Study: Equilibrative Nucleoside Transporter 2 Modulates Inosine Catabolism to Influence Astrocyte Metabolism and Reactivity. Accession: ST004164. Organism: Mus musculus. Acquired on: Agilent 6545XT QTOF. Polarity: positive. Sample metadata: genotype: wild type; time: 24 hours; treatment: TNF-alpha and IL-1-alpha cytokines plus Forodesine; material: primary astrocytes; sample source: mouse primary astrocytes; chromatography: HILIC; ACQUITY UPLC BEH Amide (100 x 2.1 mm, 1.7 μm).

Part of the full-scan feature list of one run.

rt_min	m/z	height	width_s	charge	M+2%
1.26	84.002	7.9e2	5	-	-
1.26	141.090	6.8e2	9	-	-
1.26	114.091	6.2e2	18	-	-
1.26	93.070	6.1e2	24	-	-
1.26	182.153	5.8e2	4	-	-
1.26	176.875	5.2e2	12	-	-
1.26	135.103	4.8e2	4	-	-
1.26	180.138	4.2e2	4	-	-
1.26	198.185	3.5e2	2	-	-
1.26	172.112	3.4e2	4	-	-
1.26	747.809	3.0e2	4	-	-
1.26	267.157	2.7e2	6	-	-
1.26	74.096	1.3e3	6	-	-
1.26	106.065	1.2e3	4	-	-
1.26	95.086	1.2e3	23	-	-
1.26	121.101	1.2e3	6	-	-
1.26	154.123	1.2e3	4	-	-
1.26	372.140	1.2e3	3	-	-
1.26	167.107	1.1e3	8	-	-
1.26	235.018	1.0e3	6	-	-
1.26	111.080	9.6e2	5	-	-
1.26	461.042	7.1e2	4	-	-
1.26	248.051	6.6e2	3	-	-
1.26	118.013	6.1e2	5	-	-
1.26	157.943	6.1e2	6	-	-
1.26	55.054	5.9e2	6	-	-
1.26	191.154	5.1e2	3	-	-
1.26	213.146	4.7e2	5	-	-
1.26	94.065	4.6e2	6	-	-
1.26	208.169	4.3e2	4	-	-
1.26	100.952	4.2e2	4	-	-
1.26	211.133	4.2e2	6	-	-
1.26	165.090	4.0e2	5	-	-
1.26	329.156	3.7e2	4	-	-
1.26	210.149	3.2e2	3	-	-
1.27	237.195	1.2e3	4	-	-
1.27	198.148	9.7e2	3	-	-
1.27	170.117	9.5e2	4	-	-
1.27	113.060	9.5e2	22	-	-
1.27	101.060	9.2e2	10	-	-
1.27	141.065	6.3e2	4	-	-
1.27	107.085	6.3e2	17	-	-
1.27	226.158	5.9e2	5	-	-
1.27	124.110	5.7e2	4	-	-
1.27	153.091	5.0e2	8	-	-
1.27	180.101	4.1e2	4	-	-
1.27	168.103	3.5e2	7	-	-
1.27	185.117	3.4e2	4	-	-
1.27	204.139	3.4e2	4	-	-
1.27	269.136	3.3e2	5	-	-
1.27	251.126	2.9e2	5	-	-
1.28	128.106	9.8e2	2	-	-
1.28	198.124	9.3e2	5	-	-
1.28	140.106	5.9e2	4	-	-
1.28	126.091	5.9e2	3	-	-
1.28	109.076	5.5e2	39	-	-
1.28	168.138	5.2e2	4	-	-
1.28	184.132	4.3e2	2	-	-
1.28	236.164	3.0e2	4	-	-
1.29	95.060	1.4e3	3	-	-
1.29	314.216	1.3e3	2	-	-
1.29	281.160	1.2e3	1	-	-
1.29	341.217	8.2e2	2	-	-
1.29	249.134	7.5e2	3	-	-
1.29	102.091	7.5e2	5	-	-
1.29	197.074	7.1e2	7	-	-
1.29	96.045	6.5e2	3	-	-
1.29	175.096	5.3e2	7	-	-
1.29	131.081	5.0e2	4	-	-
1.29	189.999	4.6e2	3	-	-
1.29	73.065	4.4e2	4	-	-
1.29	112.076	4.3e2	9	-	-
1.29	265.131	4.3e2	2	-	-
1.30	411.221	1.4e3	1	-	-
1.30	153.138	1.3e3	2	-	-
1.30	74.060	1.2e3	2	-	-
1.30	247.134	1.2e3	2	-	-
1.30	544.338	1.2e3	1	-	-
1.30	148.042	1.1e3	2	-	-
1.30	283.949	1.0e3	2	-	-
1.30	325.200	1.0e3	2	-	-
1.30	172.144	1.0e3	2	-	-
1.30	299.207	9.5e2	1	-	-
1.30	291.143	7.7e2	2	-	-
1.30	156.011	7.2e2	2	-	-
1.30	131.070	7.1e2	5	-	-
1.30	285.227	7.1e2	2	-	-
1.30	78.034	6.6e2	2	-	-
1.30	445.287	5.8e2	2	-	-
1.30	163.096	5.2e2	2	-	-
1.30	171.987	5.1e2	4	-	-
1.30	533.340	4.7e2	2	-	-
1.30	169.133	4.3e2	8	-	-
1.30	113.071	3.4e2	3	-	-
1.31	82.029	1.5e3	2	-	-
1.31	206.138	1.3e3	2	-	-
1.31	114.057	1.3e3	2	-	-
1.31	461.132	1.3e3	2	-	-
1.31	98.060	8.6e2	9	-	-
1.31	102.012	8.6e2	2	-	-
1.31	255.955	8.3e2	2	-	-
1.31	299.985	8.2e2	4	-	-
1.31	171.149	7.8e2	2	-	-
1.31	459.026	6.3e2	2	-	-
1.31	168.065	6.2e2	2	-	-
1.31	310.221	5.1e2	3	-	-
1.31	56.049	4.0e2	2	-	-
1.31	453.343	1.4e3	2	-	-
1.31	163.042	1.3e3	2	-	-
1.31	119.018	1.1e3	2	-	-
1.31	109.064	9.0e2	12	-	-
1.31	570.356	7.0e2	2	2	-
1.31	272.975	5.0e2	3	-	-
1.32	614.383	9.3e2	2	2	-
1.32	285.097	8.2e2	4	-	-
1.32	592.371	8.1e2	2	-	-
1.32	636.396	7.8e2	2	-	-
1.32	658.409	6.9e2	2	-	-
1.32	548.344	6.5e2	2	-	-
1.32	680.423	5.5e2	2	-	-
1.32	182.190	5.3e2	2	-	-
1.32	526.329	4.2e2	2	-	-
1.32	153.101	2.7e2	5	-	-
1.33	226.101	7.4e2	4	-	-
1.33	199.054	7.1e2	3	-	-
1.33	138.938	4.1e2	2	-	-
1.33	318.299	3.9e2	3	-	-
1.33	105.953	3.7e2	6	-	-
1.34	267.145	6.9e2	4	-	-
1.34	184.144	4.2e2	4	-	-
1.34	93.044	4.1e2	5	-	-
1.35	100.039	1.3e3	8	-	-
1.35	201.102	1.2e3	13	-	-
1.35	282.190	6.2e2	4	-	-
1.35	316.284	4.2e2	2	-	-
1.35	247.113	3.2e2	10	-	-
1.36	200.139	1.0e3	5	-	-
1.36	167.117	8.8e2	3	-	-
1.36	103.955	8.5e2	9	-	-
1.36	540.329	5.8e2	5	2	-
1.36	694.419	4.8e2	6	-	-
1.36	146.925	3.0e2	3	-	-
1.36	78.955	2.5e2	3	-	-
1.37	562.341	9.3e2	4	2	-
1.37	606.367	8.7e2	5	2	-
1.37	650.393	8.4e2	5	2	-
1.37	584.354	7.9e2	4	2	-
1.37	628.381	7.6e2	5	2	-
1.37	672.406	7.3e2	4	2	-
1.37	518.316	5.0e2	5	-	-
1.38	206.101	1.3e3	6	-	-
1.38	227.164	9.9e2	3	-	-
1.38	146.081	8.3e2	7	-	-
1.38	208.169	6.8e2	4	-	-
1.38	83.085	5.8e2	10	-	-
1.38	143.117	3.9e2	9	-	-
1.38	180.175	3.8e2	2	-	-
1.38	313.186	3.2e2	2	-	-
1.39	198.185	1.4e3	3	1	-
1.39	209.154	3.9e2	7	-	-
1.39	716.432	3.0e2	5	-	-
1.39	282.145	3.0e2	2	-	-
1.39	85.910	3.0e2	10	-	-
1.40	88.076	5.5e2	12	-	-
1.40	213.103	5.3e2	8	-	-
1.40	391.283	4.2e2	12	-	-
1.40	251.981	4.1e2	7	-	-
1.40	269.158	4.1e2	3	-	-
1.40	144.011	3.9e2	4	-	-
1.40	161.092	3.8e2	6	-	-
1.40	59.049	2.9e2	2	-	-
1.41	144.065	8.6e2	7	-	-
1.41	203.139	3.2e2	4	-	-
1.41	109.064	6.2e2	8	-	-
1.41	139.050	4.7e2	12	-	-
1.41	85.065	4.6e2	20	-	-
1.41	447.343	2.9e2	9	-	-
1.42	276.977	8.0e2	4	-	-
1.42	202.106	2.8e2	5	-	-
1.43	115.076	6.5e2	11	-	-
1.43	425.361	4.8e2	10	-	-
1.43	271.075	3.8e2	3	-	-
1.43	96.044	3.6e2	8	-	-
1.44	97.065	1.5e3	36	-	-
1.44	74.060	1.4e3	7	-	-
1.44	155.117	1.2e3	9	-	-
1.44	288.217	5.9e2	3	-	-
1.44	113.071	5.7e2	7	-	-
1.44	183.102	5.7e2	21	-	-
1.44	277.162	4.7e2	4	-	-
1.45	369.260	6.7e2	6	-	-
1.45	54.034	4.3e2	7	-	-
1.45	107.049	3.4e2	6	-	-
1.45	151.113	3.1e2	4	-	-
1.45	239.127	2.5e2	6	-	-
1.46	128.070	1.4e3	12	-	-
1.46	257.971	1.2e3	4	-	-
1.46	104.071	1.1e3	14	-	-
1.46	212.164	9.4e2	4	-	-
1.46	269.197	6.0e2	6	-	-
